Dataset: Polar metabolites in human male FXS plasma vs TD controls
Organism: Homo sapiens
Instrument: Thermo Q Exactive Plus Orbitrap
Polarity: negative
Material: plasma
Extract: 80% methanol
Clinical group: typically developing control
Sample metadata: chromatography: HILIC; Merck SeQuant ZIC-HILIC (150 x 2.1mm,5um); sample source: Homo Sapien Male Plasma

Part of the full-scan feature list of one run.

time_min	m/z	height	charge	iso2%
7.95	106.980	4.1e5	-	-
7.95	196.072	3.2e5	-	-
7.95	120.995	2.1e5	-	-
7.95	156.065	1.9e5	-	-
7.95	242.052	1.5e5	-	-
7.95	180.033	1.5e5	-	-
7.95	246.099	9.3e4	-	-
7.95	221.154	8.0e4	-	-
7.95	84.942	7.7e4	-	-
7.95	247.130	7.3e4	-	-
7.95	136.990	7.1e4	-	-
7.95	226.083	6.8e4	-	-
7.95	473.240	6.7e4	1	-
7.97	89.036	1.7e5	-	-
7.97	283.114	1.5e5	1	-
7.97	194.045	1.4e5	-	-
7.97	86.032	1.1e5	-	-
7.97	178.072	1.1e5	-	-
7.97	144.066	1.0e5	-	-
7.97	163.049	9.0e4	-	-
7.97	417.155	8.6e4	-	-
7.97	182.056	8.2e4	-	-
7.97	238.083	8.1e4	-	-
7.99	130.061	7.6e5	-	-
7.99	133.051	6.5e5	-	-
7.99	95.012	5.4e5	-	-
7.99	112.050	4.6e5	-	-
7.99	359.120	4.5e5	1	-
7.99	310.126	2.8e5	1	10
7.99	196.062	2.3e5	-	-
7.99	229.083	2.2e5	-	-
7.99	159.029	2.1e5	-	-
7.99	349.162	2.0e5	-	-
7.99	267.100	1.0e5	-	-
7.99	225.061	9.4e4	-	-
7.99	222.078	9.0e4	-	-
7.99	188.093	8.5e4	-	-
7.99	282.111	7.8e4	-	-
7.99	254.104	6.9e4	-	-
7.99	231.099	6.9e4	-	-
8.02	283.030	6.9e5	1	4
8.02	97.028	5.9e5	-	-
8.02	93.033	5.4e5	-	-
8.02	118.979	4.4e5	-	-
8.02	293.176	3.4e5	-	-
8.02	268.104	3.3e5	-	-
8.02	298.990	2.3e5	-	-
8.02	438.985	2.2e5	1	-
8.02	182.031	2.1e5	-	-
8.02	282.034	2.0e5	-	-
8.02	220.101	1.6e5	-	-
8.02	280.979	1.4e5	-	-
8.02	171.005	9.6e4	-	-
8.02	238.108	8.7e4	-	-
8.02	253.217	8.1e4	-	-
8.02	370.113	7.1e4	-	-
8.02	227.115	6.6e4	-	-
8.02	385.116	7.3e4	-	-
8.04	401.076	6.3e5	1	4
8.04	169.097	5.2e5	-	-
8.04	148.990	4.1e5	-	-
8.04	445.083	4.1e5	1	-
8.04	132.065	3.2e5	-	-
8.04	546.173	2.9e5	-	-
8.04	116.927	2.2e5	-	-
8.04	135.011	1.9e5	-	-
8.04	193.090	1.5e5	-	-
8.04	144.037	1.5e5	-	-
8.04	94.992	1.3e5	-	-
8.04	463.094	1.2e5	-	-
8.04	153.016	9.7e4	-	-
8.04	166.050	9.4e4	-	-
8.04	250.093	9.2e4	-	-
8.04	340.203	9.0e4	-	-
8.04	322.114	8.4e4	-	-
8.04	236.105	7.8e4	-	-
8.04	523.060	7.7e4	-	-
8.04	238.095	7.0e4	-	-
8.04	154.086	6.7e4	-	-
8.04	358.957	6.7e4	-	-
8.05	360.011	3.4e5	-	-
8.05	221.012	2.5e5	-	-
8.07	73.028	5.8e5	-	-
8.07	83.012	5.6e5	-	-
8.07	78.965	4.5e5	-	-
8.07	383.065	4.1e5	1	-
8.07	141.018	3.7e5	-	-
8.07	99.007	3.0e5	-	-
8.07	239.023	2.4e5	-	-
8.07	417.188	2.1e5	-	-
8.07	177.040	1.6e5	-	-
8.07	227.104	1.6e5	-	-
8.07	444.087	1.2e5	-	-
8.07	269.088	8.6e4	-	-
8.07	81.033	8.5e4	-	-
8.07	248.080	8.0e4	-	-
8.07	180.066	7.0e4	-	-
8.07	123.901	6.7e4	-	-
8.07	237.091	7.8e5	-	-
8.07	490.978	8.0e4	1	-
